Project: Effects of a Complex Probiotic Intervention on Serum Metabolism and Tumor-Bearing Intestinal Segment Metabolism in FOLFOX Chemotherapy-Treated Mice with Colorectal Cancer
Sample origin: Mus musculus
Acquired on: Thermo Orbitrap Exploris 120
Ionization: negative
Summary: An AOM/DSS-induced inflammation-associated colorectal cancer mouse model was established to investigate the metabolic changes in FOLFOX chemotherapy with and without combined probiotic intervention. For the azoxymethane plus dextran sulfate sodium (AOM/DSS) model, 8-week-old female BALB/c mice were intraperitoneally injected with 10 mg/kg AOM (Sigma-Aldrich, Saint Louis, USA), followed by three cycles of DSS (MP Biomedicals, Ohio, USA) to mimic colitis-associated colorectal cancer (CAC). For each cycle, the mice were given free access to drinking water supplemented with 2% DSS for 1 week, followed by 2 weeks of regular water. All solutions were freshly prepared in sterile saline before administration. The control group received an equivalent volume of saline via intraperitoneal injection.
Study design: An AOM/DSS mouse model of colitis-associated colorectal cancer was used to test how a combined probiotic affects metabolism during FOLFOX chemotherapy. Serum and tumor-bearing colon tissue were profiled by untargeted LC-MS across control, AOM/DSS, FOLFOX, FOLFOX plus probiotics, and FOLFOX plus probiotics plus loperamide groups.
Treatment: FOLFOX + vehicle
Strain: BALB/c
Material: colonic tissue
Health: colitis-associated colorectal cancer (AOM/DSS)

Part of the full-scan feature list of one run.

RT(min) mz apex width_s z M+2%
0.75 322.113 9.3e5 6 - -
0.75 416.191 7.3e5 4 - -
0.75 947.598 7.2e5 9 1 -
0.75 172.024 6.9e5 10 - -
0.75 930.573 6.6e5 7 - -
0.75 434.201 5.1e5 4 - -
0.75 320.097 4.9e5 10 - -
0.75 323.097 4.2e5 7 - -
0.75 906.534 4.1e5 9 - -
0.75 416.154 3.5e5 6 - -
0.75 354.081 2.4e5 12 - -
0.75 698.313 2.3e5 7 - -
0.75 923.593 2.2e5 6 1 -
0.75 262.069 2.1e5 13 - -
0.75 908.551 2.1e5 8 - -
0.75 484.217 1.9e5 7 - -
0.75 973.610 1.8e5 6 - -
0.75 363.049 1.8e5 3 - -
0.75 116.035 1.7e5 21 - -
0.75 498.335 1.6e5 4 - -
0.75 338.054 1.6e5 7 - -
0.75 898.576 1.5e5 5 - -
0.75 297.151 1.2e5 3 - -
0.76 237.007 1.1e6 20 - -
0.76 261.052 1.0e6 4 - -
0.76 83.013 7.3e5 22 - -
0.76 162.040 5.1e5 17 - -
0.76 949.610 5.1e5 7 1 -
0.76 170.996 4.3e5 7 - -
0.76 363.066 3.5e5 7 - -
0.76 305.086 3.3e5 7 - -
0.76 324.047 2.7e5 3 - -
0.76 112.012 2.5e5 17 - -
0.76 494.273 2.4e5 9 - -
0.76 975.627 2.3e5 7 - -
0.76 417.138 2.1e5 3 - -
0.76 154.014 1.8e5 7 - -
0.76 139.982 1.8e5 11 - -
0.76 186.088 1.6e5 21 - -
0.76 257.238 1.5e5 5 - -
0.76 667.318 1.5e5 5 - -
0.76 473.273 1.3e5 5 - -
0.77 85.029 1.6e6 22 - -
0.77 249.062 4.1e5 5 - -
0.77 657.287 3.6e5 7 - -
0.77 346.040 3.0e5 7 - -
0.77 1011.575 2.1e5 10 1 -
0.77 306.081 2.0e5 13 - -
0.77 339.038 1.6e5 14 - -
0.77 170.035 1.4e5 19 - -
0.78 674.313 1.1e6 7 - -
0.78 145.014 9.7e5 21 - -
0.78 130.014 9.2e5 14 - -
0.78 699.296 4.8e5 13 - -
0.78 932.588 4.0e5 7 - -
0.78 87.012 3.5e5 5 - -
0.78 169.011 2.6e5 10 - -
0.78 513.201 2.5e5 13 - -
0.78 355.065 2.3e5 13 - -
0.78 485.201 1.9e5 4 - -
0.78 971.596 1.8e5 7 - -
0.78 190.046 1.7e5 5 - -
0.78 179.055 1.6e5 23 - -
0.78 236.019 1.4e5 5 - -
0.78 672.303 1.3e5 4 - -
0.79 234.033 7.2e5 19 1 -
0.79 148.040 2.9e5 23 - -
0.79 192.039 2.6e5 11 - -
0.79 287.006 2.0e5 9 - -
0.79 275.040 1.9e5 13 - -
0.79 688.298 1.5e5 8 - -
0.79 304.028 1.5e5 10 - -
0.79 164.035 1.4e5 5 - -
0.79 992.603 1.2e5 6 - -
0.80 481.255 5.2e5 22 1 -
0.80 120.020 2.4e5 39 - -
0.80 148.033 2.4e5 18 - -
0.80 190.007 2.2e5 17 - -
0.80 281.039 1.4e5 7 - -
0.82 383.045 1.0e6 15 - -
0.82 321.081 3.2e5 13 - -
0.82 253.996 3.1e5 17 - -
0.82 280.029 2.0e5 13 - -
0.82 1014.592 1.5e5 5 - -
0.82 80.965 1.4e5 11 - -
0.83 465.284 1.5e6 3 1 -
0.83 701.311 8.3e5 11 1 -
0.83 703.327 7.8e5 9 1 -
0.83 413.162 5.7e5 3 - -
0.83 143.071 5.0e5 3 - -
0.83 432.222 5.0e5 15 - -
0.83 468.258 3.9e5 3 1 -
0.83 596.305 3.6e5 3 - -
0.83 671.300 2.9e5 14 - -
0.83 579.279 2.9e5 3 1 -
0.83 297.073 2.5e5 15 - -
0.83 668.301 2.4e5 11 - -
0.83 195.086 1.8e5 5 - -
0.83 307.066 1.8e5 16 - -
0.83 185.117 1.7e5 5 - -
0.83 175.035 1.5e5 14 - -
0.83 135.066 1.3e5 3 - -
0.84 381.029 9.2e5 13 1 -
0.84 567.297 7.7e5 3 - -
0.84 238.009 4.1e5 19 - -
0.84 145.086 2.6e5 6 - -
0.84 251.040 2.4e5 15 - -
0.84 94.029 1.8e5 18 - -
0.84 179.038 1.7e5 16 - -
0.84 388.073 1.5e5 4 - -
0.84 190.050 1.4e5 8 - -
0.84 179.988 1.3e5 19 - -
0.84 124.979 1.2e5 19 - -
0.85 954.592 6.3e5 5 1 -
0.85 956.605 4.6e5 5 1 -
0.85 405.263 4.2e5 5 - -
0.85 305.012 2.5e5 9 - -
0.85 689.311 1.9e5 12 - -
0.85 690.314 1.9e5 13 - -
0.85 978.590 1.8e5 5 - -
0.85 333.007 1.8e5 4 - -
0.85 330.012 1.7e5 8 - -
0.85 561.252 1.2e5 10 - -
0.86 315.001 1.3e6 13 1 -
0.86 210.043 1.2e6 9 - -
0.86 290.944 6.8e5 11 - -
0.86 121.999 6.1e5 5 - -
0.86 183.015 5.8e5 19 - -
0.86 410.055 3.8e5 6 - -
0.86 100.012 3.7e5 23 - -
0.86 139.002 3.6e5 5 - -
0.86 312.002 3.4e5 8 - -
0.86 982.622 3.2e5 5 - -
0.86 502.140 3.0e5 5 - -
0.86 518.002 2.9e5 3 - -
0.86 97.004 2.8e5 24 - -
0.86 471.240 2.7e5 3 - -
0.86 337.039 2.6e5 5 - -
0.86 167.020 2.6e5 5 - -
0.86 82.954 2.4e5 26 - -
0.86 191.013 2.2e5 21 - -
0.86 502.028 2.0e5 3 - -
0.86 980.604 1.9e5 5 - -
0.86 718.307 1.9e5 3 - -
0.86 166.014 1.8e5 21 - -
0.86 96.009 1.7e5 29 - -
0.86 270.945 1.5e5 13 - -
0.86 85.004 1.5e5 17 - -
0.86 127.014 1.4e5 4 - -
0.86 156.066 1.3e5 15 - -
0.87 282.008 1.4e6 6 - -
0.87 393.028 8.8e5 5 - -
0.87 297.982 5.9e5 6 - -
0.87 276.036 4.6e5 16 - -
0.87 409.002 4.6e5 5 - -
0.87 500.291 4.5e5 3 - -
0.87 333.206 4.5e5 4 - -
0.87 272.052 3.3e5 9 - -
0.87 426.029 2.8e5 7 - -
0.87 404.336 2.5e5 5 - -
0.87 307.028 2.4e5 6 - -
0.87 288.928 2.2e5 11 - -
0.87 703.290 2.1e5 6 - -
0.87 379.014 1.8e5 11 - -
0.87 272.933 1.6e5 11 - -
0.87 272.943 1.4e5 13 - -
0.87 186.987 1.2e5 3 - -
0.88 497.288 1.1e6 19 - -
0.88 324.073 6.8e5 7 - -
0.88 331.053 4.4e5 11 - -
0.88 95.025 3.2e5 37 - -
0.88 719.265 1.7e5 4 - -
0.88 700.298 1.6e5 8 - -
0.88 409.023 1.4e5 3 - -
0.88 591.352 1.4e5 7 - -
0.89 257.077 6.2e5 5 - -
0.89 451.304 4.4e5 6 1 -
0.89 582.326 3.6e5 3 - -
0.89 565.300 3.3e5 3 - -
0.89 258.024 3.2e5 12 - -
0.89 320.072 2.7e5 6 - -
0.89 487.271 2.1e5 5 - -
0.89 161.045 1.5e5 15 - -
0.89 382.959 1.5e5 3 - -
0.89 177.022 1.5e5 6 - -
0.90 309.081 9.2e5 9 - -
0.90 574.284 8.9e5 5 - -
0.90 673.281 8.1e5 13 1 -
0.90 446.238 8.1e5 3 1 -
0.90 308.097 7.0e5 11 1 -
0.90 353.232 6.8e5 4 - -
0.90 557.258 6.1e5 4 1 -
0.90 291.071 4.7e5 9 - -
0.90 204.066 4.1e5 8 - -
0.90 583.308 2.3e5 5 - -
0.90 275.051 2.3e5 15 - -
0.90 147.066 1.5e5 4 - -
0.90 312.019 1.5e5 9 - -
0.90 72.017 1.4e5 15 - -
0.90 113.035 1.2e5 11 - -
